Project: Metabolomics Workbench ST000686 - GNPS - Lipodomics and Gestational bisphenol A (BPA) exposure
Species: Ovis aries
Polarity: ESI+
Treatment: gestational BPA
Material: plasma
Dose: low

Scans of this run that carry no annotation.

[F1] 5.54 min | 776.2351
146.9812 <6>
184.0726 <17>
223.0630 <7>
266.9992 <6>
281.0510 <13>
297.0825 <7>
299.0596 <4>
341.0159 <14>
355.0696 <37>
359.0279 <3>
371.1010 <43>
389.1093 <3>
429.0874 <22>
445.1200 <24>
503.1084 <16>
519.1365 <5>
571.4739 <12>
593.4529 <54>
689.5565 <2>
717.4444 <67>
741.1949 <15>
776.2305 <100>

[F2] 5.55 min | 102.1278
58.0681 <6>
60.0473 <57>
60.0831 <39>
74.0983 <2>
102.1294 <100>

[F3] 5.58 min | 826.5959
184.0731 <28>
643.4689 <6>
767.4624 <6>
808.5831 <100>
826.5928 <83>

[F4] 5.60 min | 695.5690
184.0737 <7>
482.4941 <2>
488.4829 <2>
506.4879 <1>
512.5013 <19>
636.4926 <35>
695.5669 <100>

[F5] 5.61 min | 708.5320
88.0755 <1>
88.1135 <5>
184.0732 <3>
280.2615 <2>
346.0102 <1>
455.7906 <5>
488.4804 <7>
489.4774 <1>
506.4894 <6>
507.4957 <2>
512.5011 <4>
525.5079 <3>
621.3059 <3>
636.4995 <1>
649.4307 <1>
649.4976 <6>
650.4177 <1>
668.4250 <3>
678.9913 <6>
679.4937 <6>
706.7642 <2>
708.5330 <100>

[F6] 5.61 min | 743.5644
184.0729 <6>
185.0759 <1>
560.5001 <15>
684.4910 <18>
741.1590 <1>
743.5617 <100>

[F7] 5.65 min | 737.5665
86.0961 <2>
146.9823 <4>
184.0731 <14>
185.0771 <2>
554.4886 <77>
652.4879 <4>
678.4828 <100>

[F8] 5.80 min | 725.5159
146.9816 <3>
542.4910 <60>
666.4836 <100>
723.2225 <3>

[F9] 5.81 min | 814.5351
146.9824 <1>
184.0735 <4>
542.4907 <4>
609.4852 <1>
627.5300 <1>
631.4678 <12>
666.4828 <3>
725.5560 <1>
755.4618 <12>
756.5526 <4>
796.6019 <8>
814.5360 <100>

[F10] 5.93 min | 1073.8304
198.0895 <1>
520.5044 <1>
693.0127 <2>
722.5463 <11>
723.0452 <4>
814.0787 <1>
814.5818 <1>
865.5129 <1>
1070.3763 <1>
1070.8617 <1>
1073.8302 <100>

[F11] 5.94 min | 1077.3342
542.4813 <10>
666.4802 <19>
666.5081 <3>
667.4808 <12>
723.0511 <5>
725.5538 <100>
726.5578 <65>
727.5639 <9>
814.5693 <2>
1060.5975 <3>
1074.3333 <25>
1074.8330 <18>
1077.3373 <95>

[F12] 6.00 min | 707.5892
184.0726 <51>
185.0763 <16>
186.0779 <15>
187.0808 <4>
689.5778 <2>
707.5831 <100>

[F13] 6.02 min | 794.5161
162.9558 <7>
184.0733 <100>
198.0883 <3>
611.4415 <4>
735.4365 <68>
792.0074 <3>

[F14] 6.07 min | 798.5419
146.9813 <6>
184.0726 <10>
467.2531 <7>
593.5131 <6>
615.4941 <73>
739.4801 <100>
780.5711 <10>
795.9865 <4>

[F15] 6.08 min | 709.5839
184.0736 <2>
185.0749 <1>
186.0775 <1>
496.5085 <2>
502.4943 <2>
520.5177 <1>
526.5175 <14>
650.5095 <30>
709.5826 <100>

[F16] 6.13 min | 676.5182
184.0725 <40>
339.2907 <2>
616.1747 <2>
623.5135 <1>
641.5122 <7>
658.4681 <2>
674.3856 <1>
676.5256 <100>

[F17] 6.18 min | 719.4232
184.0731 <100>
185.0762 <30>
186.0774 <11>
701.5881 <3>
719.4286 <7>

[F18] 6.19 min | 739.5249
556.5064 <62>
680.4993 <100>

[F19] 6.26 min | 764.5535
184.0732 <25>
524.3141 <1>
579.5342 <33>
623.5027 <6>
762.0909 <1>
764.5566 <100>

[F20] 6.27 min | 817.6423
86.0973 <5>
146.9820 <1>
184.0725 <9>
185.0743 <1>
198.0872 <2>
517.3065 <1>
550.3312 <1>
580.5319 <1>
633.4856 <1>
634.4852 <10>
746.5671 <9>
755.5345 <1>
757.4772 <2>
758.4799 <11>
759.5701 <2>
769.4641 <1>
792.5342 <1>
804.5466 <2>
805.5568 <1>
806.5684 <4>
807.5719 <2>
817.6411 <100>

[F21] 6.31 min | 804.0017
86.0971 <2>
146.9816 <5>
184.0736 <8>
599.5035 <9>
621.4855 <100>
745.4782 <100>
801.9787 <3>

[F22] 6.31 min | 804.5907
146.9820 <6>
599.5028 <10>
621.4852 <98>
745.4778 <100>
801.9639 <4>

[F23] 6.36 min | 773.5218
125.0005 <1>
184.0730 <17>
185.0756 <3>
186.0773 <2>
195.0022 <12>
198.0888 <5>
199.0923 <1>
478.3268 <1>
496.3430 <1>
502.3299 <1>
503.2717 <1>
521.2838 <1>
575.5017 <1>
579.5345 <8>
601.5184 <2>
758.5704 <4>
759.5745 <1>
764.5780 <2>
765.5900 <1>
770.5584 <1>
771.0952 <1>
773.5303 <100>

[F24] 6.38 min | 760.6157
86.0973 <2>
124.9996 <5>
184.0728 <100>
185.0756 <56>
186.0775 <29>
758.1255 <8>

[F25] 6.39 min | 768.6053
184.0731 <34>
579.5348 <100>
751.5504 <4>

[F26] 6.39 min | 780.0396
146.9816 <13>
184.0729 <20>
465.2380 <2>
575.5020 <22>
597.4855 <77>
721.4779 <100>
778.0363 <5>

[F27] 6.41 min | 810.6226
124.9995 <3>
184.0729 <100>
185.0760 <37>
186.0771 <14>
807.9794 <5>

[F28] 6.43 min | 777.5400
184.0727 <4>
185.0760 <1>
443.2568 <1>
478.3287 <12>
479.3304 <1>
490.2973 <1>
502.2564 <1>
502.3281 <15>
503.3328 <2>
521.3009 <1>
575.5036 <5>
576.5035 <1>
637.4235 <2>
637.9230 <1>
649.4229 <5>
649.9243 <3>
664.2672 <2>
718.4837 <1>
737.4404 <2>
772.5153 <1>
775.0429 <1>
777.5427 <100>

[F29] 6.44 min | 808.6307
86.0981 <3>
125.0005 <7>
184.0736 <100>
496.3403 <3>
805.9834 <11>

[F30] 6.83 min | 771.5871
184.0730 <100>
185.0759 <17>
186.0767 <7>
478.3268 <4>
504.3431 <10>
577.5200 <4>
599.5011 <7>
723.4924 <11>
724.4893 <3>
760.5829 <62>
761.5845 <19>
769.1083 <4>

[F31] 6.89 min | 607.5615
57.0716 <1>
81.0693 <1>
95.0864 <1>
151.1482 <1>
239.1487 <3>
240.1505 <1>
253.2504 <1>
281.0497 <1>
327.0776 <1>
383.1398 <2>
439.2007 <5>
495.2651 <18>
551.3264 <13>
572.4752 <2>
605.6096 <3>
607.5648 <100>

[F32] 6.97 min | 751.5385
184.0732 <54>
185.0776 <21>
186.0771 <15>
187.0794 <2>
359.2574 <11>
360.2611 <17>
362.2753 <7>
364.2611 <4>
365.2665 <3>
387.2858 <2>
388.2914 <5>
392.2899 <9>
393.2956 <5>
393.3106 <3>
610.5289 <9>
653.5378 <2>
733.5410 <3>
751.5458 <100>

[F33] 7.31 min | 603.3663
95.0839 <12>
262.2557 <76>
263.2574 <19>
287.2340 <100>
299.2545 <41>
525.8821 <27>
526.9037 <54>

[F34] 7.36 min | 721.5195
579.5348 <11>
580.5371 <100>

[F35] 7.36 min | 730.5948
184.0726 <5>
580.5380 <12>
589.5546 <100>

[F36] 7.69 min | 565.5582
253.2841 <1>
281.2958 <9>
282.2786 <25>
299.3055 <9>
309.3253 <10>
310.3098 <27>
327.3364 <10>
463.2228 <1>
505.4981 <1>
515.4783 <1>
533.4892 <1>
533.5274 <1>
547.5605 <3>
563.7954 <1>
565.5653 <100>

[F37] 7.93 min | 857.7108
86.0970 <4>
184.0742 <1>
198.0880 <2>
604.6016 <1>
626.5840 <16>
674.5176 <3>
750.5779 <13>
754.5443 <1>
774.5394 <1>
786.6320 <9>
792.5494 <2>
797.6143 <1>
798.5114 <6>
798.5760 <3>
799.5235 <1>
799.6706 <1>
809.6481 <4>
810.6596 <1>
835.6569 <1>
836.6647 <1>
839.6904 <1>
857.7092 <100>

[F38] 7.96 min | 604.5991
95.0840 <1>
133.0840 <2>
177.1117 <1>
195.1219 <10>
250.2546 <2>
252.2702 <5>
264.2680 <22>
271.2062 <1>
279.1094 <3>
282.2800 <5>
335.1773 <2>
340.3556 <3>
391.3423 <2>
527.9049 <2>
548.3462 <1>
586.4464 <1>
586.5611 <1>
586.5867 <5>
586.6111 <1>
587.3729 <1>
587.5645 <1>
604.5973 <100>

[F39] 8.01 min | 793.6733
184.0722 <6>
185.0754 <2>
186.0774 <1>
264.2668 <1>
580.6062 <1>
604.6000 <1>
610.5287 <1>
610.6102 <6>
613.6143 <1>
734.5193 <3>
734.6037 <15>
791.0976 <1>
793.6697 <100>

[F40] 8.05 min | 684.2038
73.0498 <1>
147.0653 <1>
207.0318 <2>
221.0832 <6>
225.0419 <1>
266.9988 <2>
281.0507 <3>
282.2810 <1>
295.1037 <2>
324.9875 <1>
341.0174 <18>
355.0698 <13>
359.0284 <4>
400.9841 <3>
415.0373 <1>
429.0880 <32>
445.1181 <1>
475.0055 <1>
489.0555 <1>
648.6274 <2>
666.6376 <5>
684.2017 <100>

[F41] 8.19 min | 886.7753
86.0977 <4>
198.0880 <2>
672.6382 <1>
703.5621 <1>
796.6155 <1>
815.6973 <5>
823.6655 <1>
826.5622 <2>
826.6678 <1>
827.5446 <1>
855.6868 <1>
883.9281 <1>
886.7731 <100>

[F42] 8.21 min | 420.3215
86.0987 <2>
104.1074 <4>
149.0221 <2>
149.0268 <2>
150.0248 <2>
162.9465 <16>
184.0728 <4>
222.0207 <5>
240.0258 <4>
250.2520 <2>
264.2679 <11>
284.9706 <2>
313.0045 <7>
325.0371 <3>
327.0561 <2>
338.9600 <3>
343.0438 <2>
355.0826 <5>
362.3790 <2>
411.3139 <29>
411.8140 <10>
420.3178 <100>

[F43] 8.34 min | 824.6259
184.0726 <2>
640.6007 <6>
641.6047 <46>
764.5933 <9>
765.5976 <100>
822.0103 <3>

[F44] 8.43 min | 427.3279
71.0883 <2>
81.0776 <2>
104.1079 <2>
118.9182 <2>
139.1110 <7>
149.0248 <5>
157.1333 <3>
162.9460 <14>
180.9577 <5>
184.0735 <3>
185.1159 <15>
203.1267 <2>
222.0189 <6>
240.0279 <7>
264.2682 <12>
265.2736 <2>
289.9237 <3>
295.2065 <4>
315.2498 <2>
418.3209 <38>
418.8249 <10>
427.3268 <100>

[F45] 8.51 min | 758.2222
147.0650 <2>
149.0450 <1>
184.0728 <7>
207.0323 <1>
221.0841 <4>
225.0423 <1>
266.9991 <1>
281.0510 <18>
295.1024 <1>
299.0618 <3>
326.9657 <1>
341.0176 <8>
355.0698 <6>
359.0285 <1>
400.9859 <1>
415.0367 <6>
429.0887 <10>
475.0045 <1>
503.1064 <13>
741.1973 <1>
758.2220 <100>

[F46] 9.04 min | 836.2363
184.0730 <77>
355.0703 <5>
356.0724 <4>
357.0684 <8>
358.0685 <4>
359.0649 <3>
653.6036 <5>
777.5964 <14>
836.2371 <100>

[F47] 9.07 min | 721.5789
59.0622 <3>
397.2736 <10>
451.2216 <1>
580.5379 <2>
721.5753 <100>

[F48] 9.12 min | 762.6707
100.1133 <6>
184.0731 <100>
185.0776 <4>
186.0782 <3>
680.6204 <3>
711.5673 <6>
744.6638 <2>
762.6716 <47>

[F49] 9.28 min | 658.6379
360.3512 <17>
640.6277 <100>
658.6464 <19>

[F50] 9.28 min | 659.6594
360.3501 <7>
361.3533 <10>
641.6300 <100>

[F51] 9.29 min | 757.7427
100.1121 <10>
184.0723 <14>
337.2410 <30>
338.2446 <20>
355.2517 <8>
356.2556 <8>
397.2973 <4>
398.2958 <4>
416.3113 <3>
417.3118 <3>
637.5379 <4>
696.5834 <6>
697.5882 <100>
715.5962 <3>
757.7393 <55>

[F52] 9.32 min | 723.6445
59.0626 <12>
399.2740 <1>
495.2653 <1>
540.4729 <1>
551.3298 <2>
607.3911 <3>
625.5183 <1>
663.4500 <8>
664.6807 <1>
665.6393 <1>
665.6619 <2>
680.6154 <1>
681.6223 <2>
706.5093 <2>
706.6725 <1>
721.2995 <1>
723.6396 <100>

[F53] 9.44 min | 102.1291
53.0052 <1>
57.0726 <3>
58.0682 <26>
59.8978 <1>
60.0473 <43>
60.0840 <43>
72.0825 <5>
74.0986 <13>
102.1292 <100>

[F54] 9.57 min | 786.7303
184.0727 <50>
786.7308 <100>

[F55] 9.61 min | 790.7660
184.0730 <23>
185.0761 <3>
186.0782 <1>
490.4993 <2>
491.4089 <1>
493.4263 <2>
495.4391 <1>
508.5087 <39>
517.4267 <2>
519.4418 <3>
521.4531 <1>
522.5255 <6>
526.5168 <7>
534.5239 <2>
536.5392 <2>
547.4708 <3>
561.4891 <1>
573.4852 <2>
575.4998 <1>
731.5845 <3>
772.7534 <19>
790.7635 <100>

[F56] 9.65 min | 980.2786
147.0668 <1>
207.0311 <1>
221.0831 <3>
281.0494 <7>
295.1034 <2>
299.0618 <1>
341.0164 <4>
355.0690 <7>
359.0294 <1>
369.1180 <1>
400.9851 <1>
415.0358 <3>
429.0882 <13>
503.1064 <12>
577.1236 <1>
907.7516 <1>
922.6830 <1>
922.7315 <1>
963.2469 <1>
977.1354 <2>
980.2762 <100>

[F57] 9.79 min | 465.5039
69.0751 <3>
74.0972 <1>
83.0886 <3>
301.1379 <9>
405.2341 <17>
465.4996 <100>

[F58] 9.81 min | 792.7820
184.0725 <2>
490.4972 <2>
493.4224 <5>
495.4396 <4>
508.5079 <38>
519.4365 <5>
521.4550 <6>
522.5239 <15>
526.5192 <5>
533.4573 <2>
536.5381 <8>
540.5344 <2>
547.4723 <4>
549.4891 <4>
550.5539 <2>
554.5486 <4>
563.5008 <2>
575.5011 <5>
603.5312 <2>
732.5848 <2>
774.7675 <23>
792.7771 <100>

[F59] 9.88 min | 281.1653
121.0285 <3>
122.0318 <3>
123.0333 <3>
149.0230 <54>
150.0260 <73>
151.0280 <100>
205.0858 <4>
206.0887 <7>
207.0907 <11>
281.1629 <11>

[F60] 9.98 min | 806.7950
184.0722 <5>
284.2943 <3>
504.5140 <3>
507.4401 <16>
509.4558 <19>
519.4427 <5>
521.4562 <6>
522.5236 <46>
533.4569 <19>
535.4718 <31>
537.4886 <9>
540.5362 <12>
547.4709 <25>
549.4874 <13>
550.5541 <6>
561.4886 <9>
563.5029 <25>
568.5681 <3>
575.5039 <16>
577.5187 <17>
788.7832 <20>
806.7947 <100>
